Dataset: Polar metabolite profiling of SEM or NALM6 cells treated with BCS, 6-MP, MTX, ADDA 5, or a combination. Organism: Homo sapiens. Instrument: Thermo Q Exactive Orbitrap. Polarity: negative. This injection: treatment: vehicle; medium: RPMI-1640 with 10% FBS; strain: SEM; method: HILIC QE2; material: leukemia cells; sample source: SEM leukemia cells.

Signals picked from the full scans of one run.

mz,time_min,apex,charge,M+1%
169.015,12.19,1.8e5,-,-
402.996,12.21,5.5e5,1,15
142.016,12.21,3.9e5,-,-
392.904,12.21,2.5e5,-,-
272.041,12.21,1.6e5,-,-
302.967,12.21,1.4e5,-,-
186.005,12.24,6.2e5,-,-
194.928,12.24,5.3e5,-,-
506.928,12.24,1.9e5,-,-
98.956,12.24,1.9e5,-,-
362.085,12.26,1.3e6,1,11
504.930,12.26,1.2e6,-,-
460.052,12.26,3.8e5,-,-
442.018,12.26,3.7e5,1,32
611.114,12.26,1.5e5,-,-
123.010,12.29,1.5e6,-,-
125.026,12.29,9.4e5,1,6
216.910,12.29,3.6e5,-,-
492.933,12.29,3.1e5,-,-
365.037,12.29,3.1e5,1,15
440.050,12.29,2.9e5,-,-
174.042,12.29,2.2e5,-,-
316.031,12.31,1.5e5,-,-
124.018,12.31,2.1e6,1,6
216.016,12.31,1.8e6,1,10
133.016,12.31,1.1e6,-,-
103.004,12.31,3.4e5,-,-
290.968,12.31,2.1e5,-,-
305.063,12.34,3.1e5,1,15
318.047,12.34,2.5e5,1,16
415.956,12.34,1.9e5,-,-
333.047,12.36,2.0e5,1,14
438.034,12.36,1.6e5,-,-
197.978,12.36,1.5e5,-,-
244.047,12.39,5.3e5,1,8
100.988,12.41,1.6e5,-,-
306.986,12.44,2.2e6,1,10
111.010,12.44,1.3e6,-,-
257.981,12.44,1.3e6,1,13
310.989,12.44,2.6e5,-,-
276.987,12.44,1.8e5,-,-
391.033,12.44,1.6e5,-,-
361.053,12.46,2.5e5,-,-
395.084,12.46,1.5e5,-,-
163.026,12.46,2.1e6,1,6
360.069,12.46,3.2e5,1,10
289.068,12.46,2.9e5,-,-
604.071,12.46,2.0e5,1,17
338.989,12.49,3.4e5,-,-
277.057,12.49,1.4e5,-,-
73.029,12.49,1.4e5,-,-
110.992,12.54,5.0e5,-,-
251.470,12.54,4.2e5,-,-
201.041,12.54,2.3e5,-,-
481.978,12.56,1.5e6,-,-
421.063,12.56,3.9e5,-,-
106.997,12.56,2.1e6,-,-
151.995,12.56,5.8e5,-,-
503.946,12.56,2.8e5,-,-
402.012,12.56,1.9e5,1,15
477.100,12.59,5.0e5,-,-
449.058,12.59,3.0e5,1,24
482.981,12.59,1.7e5,1,46
452.105,12.59,1.6e5,-,-
344.977,12.61,2.8e5,1,5
135.031,12.61,1.3e6,-,-
110.992,12.61,1.1e6,-,-
247.010,12.61,5.4e5,1,12
274.057,12.61,3.1e5,1,18
363.038,12.61,2.5e5,-,-
219.015,12.61,2.2e5,-,-
382.063,12.63,8.5e5,1,15
381.049,12.63,7.7e5,1,11
108.005,12.64,1.4e6,-,-
197.977,12.66,1.6e6,-,-
360.058,12.66,3.7e5,1,19
198.064,12.66,3.4e5,-,-
458.903,12.66,3.3e5,1,22
380.053,12.66,2.1e5,-,-
166.056,12.66,1.9e5,-,-
337.042,12.68,4.5e5,1,14
110.992,12.69,1.9e6,-,-
335.062,12.69,1.2e6,1,15
197.913,12.69,7.2e5,-,-
125.996,12.69,5.1e5,-,-
304.079,12.69,3.8e5,1,16
156.002,12.69,3.3e5,-,-
153.947,12.69,2.9e5,-,-
166.016,12.69,2.7e5,-,-
359.026,12.69,2.4e5,-,-
184.026,12.69,2.4e5,-,-
273.062,12.69,1.4e5,-,-
124.995,12.71,7.7e5,-,-
286.068,12.71,2.9e5,-,-
291.036,12.71,1.9e5,-,-
94.996,12.71,1.6e5,-,-
108.005,12.74,2.0e6,1,9
151.995,12.74,1.9e6,1,10
197.997,12.74,1.8e6,-,-
135.988,12.74,9.0e5,1,7
197.975,12.74,8.2e5,-,-
136.995,12.74,7.8e5,-,-
154.005,12.74,6.3e5,-,-
390.068,12.74,4.5e5,1,21
139.995,12.74,2.9e5,-,-
140.037,12.74,2.7e5,-,-
111.996,12.74,1.8e5,-,-
351.057,12.74,1.8e5,-,-
219.052,12.74,1.7e5,-,-
491.080,12.74,1.6e5,-,-
352.053,12.74,1.5e5,-,-
168.985,12.76,6.9e5,-,-
107.992,12.76,6.8e5,-,-
138.987,12.76,6.5e5,-,-
330.047,12.76,2.6e5,-,-
124.988,12.76,2.2e5,-,-
126.987,12.76,1.7e5,-,-
317.936,12.76,1.6e5,-,-
378.049,12.76,1.4e5,-,-
197.978,12.79,1.6e6,-,-
197.995,12.79,1.2e6,-,-
198.060,12.79,7.5e5,-,-
219.969,12.79,6.1e5,-,-
154.003,12.79,4.8e5,-,-
418.963,12.79,3.2e5,-,-
154.048,12.79,3.0e5,-,-
123.996,12.79,2.5e5,-,-
167.990,12.79,2.2e5,-,-
462.061,12.79,2.2e5,-,-
154.007,12.79,2.2e5,-,-
96.004,12.79,1.8e5,-,-
319.031,12.81,8.2e5,1,14
259.046,12.81,3.5e5,1,4
125.008,12.81,3.0e5,-,-
95.980,12.81,1.8e5,-,-
122.026,12.81,1.8e5,-,-
205.161,12.81,1.6e5,-,-
369.058,12.81,1.6e5,-,-
518.090,12.81,1.5e5,-,-
169.993,12.84,1.3e6,-,-
339.057,12.84,6.2e5,1,15
153.992,12.84,5.4e5,-,-
226.019,12.84,4.5e5,1,15
267.072,12.84,3.8e5,1,12
287.041,12.84,3.6e5,-,-
177.041,12.84,1.6e5,-,-
483.036,12.84,1.5e5,1,14
461.058,12.86,1.3e6,-,-
236.998,12.86,2.7e5,-,-
153.948,12.86,2.2e5,-,-
199.171,12.86,2.0e5,-,-
372.058,12.86,1.8e5,-,-
171.140,12.86,1.7e5,-,-
331.031,12.86,1.6e5,1,29
233.031,12.86,1.6e5,-,-
251.041,12.89,2.4e5,-,-
307.031,12.89,1.8e5,-,-
172.026,12.91,6.6e5,-,-
349.042,12.91,3.3e5,1,22
96.960,12.94,8.6e5,-,-
516.966,12.96,2.0e5,1,23
260.041,12.97,1.6e5,-,-
304.031,12.99,2.4e5,-,-
375.069,12.99,2.4e5,1,17
134.995,12.99,1.4e5,-,-
236.933,13.04,1.8e5,-,-
427.054,13.06,2.1e5,-,-
256.955,13.07,7.2e5,-,-
117.988,13.09,6.6e5,-,-
138.966,13.12,3.6e5,-,-
278.980,13.12,1.9e5,-,-
116.989,13.12,1.4e5,-,-
337.042,13.14,1.4e6,1,13
87.009,13.14,7.5e5,-,-
117.021,13.14,2.5e5,-,-
221.031,13.14,2.0e5,-,-
118.989,13.17,2.2e5,-,-
521.984,13.19,1.3e6,-,-
543.952,13.22,5.7e5,-,-
317.052,13.22,1.4e5,1,15
522.987,13.26,1.4e5,-,-
141.021,13.27,1.0e6,1,8
579.028,13.27,2.7e5,-,-
544.954,13.27,1.6e5,-,-
80.965,13.29,6.1e5,-,-
312.036,13.29,5.4e5,1,17
271.473,13.29,2.1e5,-,-
135.031,13.32,8.2e5,-,-
219.015,13.34,7.7e5,1,9
345.058,13.36,9.0e5,1,17
117.021,13.40,2.4e5,-,-
289.020,13.40,1.9e5,-,-
349.042,13.47,3.1e5,1,12
80.965,13.47,6.4e5,-,-
303.036,13.50,2.1e5,-,-
159.031,13.50,1.7e5,-,-
231.015,13.50,1.5e5,-,-
143.000,13.52,1.6e5,-,-
245.031,13.52,1.5e5,-,-
173.010,13.55,3.5e5,1,7
